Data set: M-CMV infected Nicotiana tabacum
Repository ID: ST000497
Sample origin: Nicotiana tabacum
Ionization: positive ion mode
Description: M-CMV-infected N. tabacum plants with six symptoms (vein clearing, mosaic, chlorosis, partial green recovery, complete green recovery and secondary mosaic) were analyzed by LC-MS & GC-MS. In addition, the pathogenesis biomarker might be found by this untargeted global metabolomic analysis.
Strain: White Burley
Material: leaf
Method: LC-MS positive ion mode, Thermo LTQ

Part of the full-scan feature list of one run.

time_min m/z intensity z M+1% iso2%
3.44 458.4 1.5e4 - - -
3.45 182.1 5.8e4 - - -
3.45 389.4 4.6e4 - - -
3.45 498.2 1.3e4 - - -
3.46 313.1 2.2e4 - - -
3.46 308.4 1.5e4 - - -
3.46 393.3 1.3e4 - - -
3.47 175.0 4.4e4 - - -
3.47 213.2 3.4e4 - - -
3.47 242.1 2.1e4 - - -
3.47 228.2 1.9e4 - - -
3.47 358.7 1.8e4 - - -
3.47 608.5 4.5e4 1 30 -
3.47 294.9 2.8e4 - - -
3.47 146.0 2.2e4 - - -
3.47 327.4 2.1e4 - - -
3.47 316.1 2.0e4 - - -
3.47 366.3 1.6e4 - - -
3.47 457.5 1.3e4 - - -
3.47 310.2 1.3e4 - - -
3.48 378.2 5.1e4 - - -
3.48 94.1 3.4e4 - - -
3.48 176.1 3.3e4 - - -
3.48 379.2 3.0e4 1 30 -
3.49 383.3 2.8e4 - - -
3.49 86.3 2.7e4 - - -
3.49 407.3 2.6e4 1 36 -
3.49 482.0 1.8e4 - - -
3.49 377.1 1.7e4 - - -
3.49 487.6 1.7e4 - - -
3.49 382.3 1.6e4 - - -
3.49 349.3 1.4e4 - - -
3.50 538.1 3.6e4 - - -
3.50 233.4 2.9e4 - - -
3.50 232.1 2.8e4 - - -
3.50 208.1 2.3e4 - - -
3.50 288.1 2.2e4 - - -
3.50 347.3 2.0e4 - - -
3.50 320.3 1.3e4 - - -
3.51 296.0 3.6e4 - - -
3.51 292.3 2.4e4 - - -
3.51 293.3 1.9e4 - - -
3.51 231.2 1.7e4 - - -
3.52 326.2 7.0e4 1 33 18
3.52 331.3 2.9e4 - - -
3.52 375.2 1.7e4 - - -
3.52 128.0 1.7e4 - - -
3.52 309.3 1.5e4 - - -
3.52 332.2 1.3e4 - - -
3.52 173.1 4.9e4 - - -
3.52 322.0 1.9e4 - - -
3.53 305.3 4.6e4 1 35 -
3.54 350.2 1.6e4 - - -
3.54 355.3 1.5e4 - - -
3.55 467.9 1.7e4 - - -
3.55 470.2 1.5e4 1 44 -
3.55 335.4 5.0e4 - - -
3.55 394.4 2.1e4 - - -
3.55 395.3 1.6e4 - - -
3.55 652.6 1.5e4 - - -
3.55 468.3 1.3e4 - - -
3.56 518.2 4.6e4 1 31 16
3.56 779.3 2.6e4 - - -
3.56 290.2 2.3e4 - - -
3.56 666.9 2.1e4 - - -
3.56 319.2 1.5e4 - - -
3.56 485.5 1.3e4 - - -
3.57 569.7 7.3e4 1 41 -
3.57 666.2 2.4e4 - - -
3.57 839.3 4.1e4 1 48 -
3.57 294.3 2.5e4 - - -
3.58 344.3 3.2e4 - - -
3.58 299.1 2.8e4 - - -
3.58 406.1 2.5e4 - - -
3.58 345.4 1.4e4 - - -
3.58 312.1 1.4e4 - - -
3.59 447.1 6.5e4 - - -
3.59 448.2 5.0e4 - - -
3.59 166.2 4.4e4 - - -
3.59 358.4 3.3e4 - - -
3.59 582.5 2.3e4 - - -
3.59 529.6 2.0e4 - - -
3.59 270.2 1.8e4 - - -
3.59 614.1 1.8e4 - - -
3.59 612.1 5.8e4 1 43 -
3.59 315.1 5.7e4 - - -
3.59 595.5 5.4e4 - - -
3.59 165.2 4.3e4 - - -
3.59 337.2 2.9e4 - - -
3.59 338.1 2.8e4 - - -
3.59 411.5 2.7e4 - - -
3.59 617.4 2.4e4 1 53 -
3.59 457.5 2.2e4 - - -
3.59 418.4 2.1e4 - - -
3.59 275.2 1.9e4 - - -
3.59 353.2 1.8e4 - - -
3.59 339.8 1.7e4 - - -
3.59 711.7 1.5e4 - - -
3.59 861.5 1.4e4 - - -
3.59 621.9 1.3e4 - - -
3.60 361.1 6.8e4 - - -
3.60 376.5 6.6e4 - - -
3.60 362.2 5.5e4 - - -
3.60 448.9 4.6e4 - - -
3.60 316.2 4.4e4 - - -
3.60 580.3 4.2e4 1 53 -
3.60 414.4 3.1e4 - - -
3.60 598.1 3.1e4 - - -
3.60 449.9 2.8e4 - - -
3.60 332.3 2.4e4 - - -
3.60 451.2 2.4e4 - - -
3.60 329.3 2.3e4 - - -
3.60 227.2 2.2e4 - - -
3.60 289.3 1.9e4 - - -
3.60 619.5 1.7e4 - - -
3.60 328.1 1.6e4 - - -
3.60 919.5 1.4e4 - - -
3.60 425.3 1.3e4 - - -
3.60 415.3 5.6e4 1 44 -
3.60 579.3 5.2e4 - - -
3.60 228.0 5.1e4 - - -
3.60 597.2 4.9e4 - - -
3.60 596.1 4.2e4 - - -
3.60 445.2 3.9e4 - - -
3.60 594.0 3.6e4 - - -
3.60 314.2 2.8e4 - - -
3.60 226.2 2.7e4 - - -
3.60 348.3 2.6e4 - - -
3.60 517.1 2.5e4 - - -
3.60 725.8 2.0e4 1 67 -
3.60 407.4 2.0e4 - - -
3.60 320.2 1.8e4 - - -
3.60 604.2 1.7e4 - - -
3.60 419.3 1.6e4 - - -
3.61 360.4 6.6e4 - - -
3.61 420.2 4.4e4 - - -
3.61 340.3 3.2e4 - - -
3.61 221.0 3.2e4 - - -
3.61 413.3 3.0e4 - - -
3.61 417.3 2.4e4 - - -
3.61 481.4 1.9e4 - - -
3.61 254.1 1.8e4 - - -
3.61 346.3 1.8e4 - - -
3.61 457.0 1.7e4 - - -
3.61 444.3 1.6e4 - - -
3.61 374.6 1.6e4 - - -
3.61 398.7 1.4e4 - - -
3.61 684.2 1.4e4 - - -
3.61 601.3 1.4e4 - - -
3.61 409.5 1.3e4 - - -
3.62 610.1 6.0e4 - - -
3.62 233.2 3.7e4 - - -
3.62 331.3 2.6e4 - - -
3.62 298.1 2.5e4 - - -
3.62 616.3 2.4e4 - - -
3.62 341.4 2.3e4 - - -
3.62 405.2 2.3e4 - - -
3.62 472.2 2.1e4 - - -
3.62 240.2 2.0e4 - - -
3.62 375.3 2.0e4 - - -
3.62 467.4 2.0e4 - - -
3.62 439.2 1.6e4 - - -
3.62 404.3 1.5e4 - - -
3.62 480.5 1.4e4 - - -
3.62 578.3 1.4e4 - - -
3.62 268.2 1.4e4 - - -
3.62 718.5 1.3e4 - - -
3.62 460.3 1.3e4 - - -
3.63 285.3 5.4e4 - - -
3.63 195.3 5.1e4 - - -
3.63 357.3 4.0e4 - - -
3.63 863.5 3.5e4 - - -
3.63 829.9 2.5e4 - - -
3.63 335.2 2.3e4 - - -
3.63 140.1 2.1e4 - - -
3.63 318.2 1.8e4 - - -
3.63 717.6 1.4e4 - - -
3.63 444.1 1.3e4 - - -
3.63 700.1 6.7e4 1 48 14
3.63 292.3 2.7e4 - - -
3.63 722.5 2.5e4 1 54 -
3.63 303.4 2.2e4 - - -
3.64 256.2 1.8e4 - - -
3.64 716.6 1.4e4 - - -
3.65 225.2 3.6e4 - - -
3.65 390.5 1.4e4 - - -
3.65 300.3 2.6e4 - - -
3.65 714.6 2.3e4 1 65 -
3.66 327.2 3.1e4 - - -
3.66 343.4 2.9e4 - - -
3.66 299.2 2.6e4 - - -
3.67 750.2 3.1e4 1 35 -
3.67 272.2 3.0e4 - - -
3.67 174.2 4.5e4 - - -
3.67 86.3 2.7e4 - - -
3.68 519.1 5.8e4 1 26 -
3.68 208.1 2.9e4 - - -
3.68 334.2 1.6e4 - - -
3.68 411.4 1.6e4 1 38 -
3.69 823.3 6.8e4 1 42 -
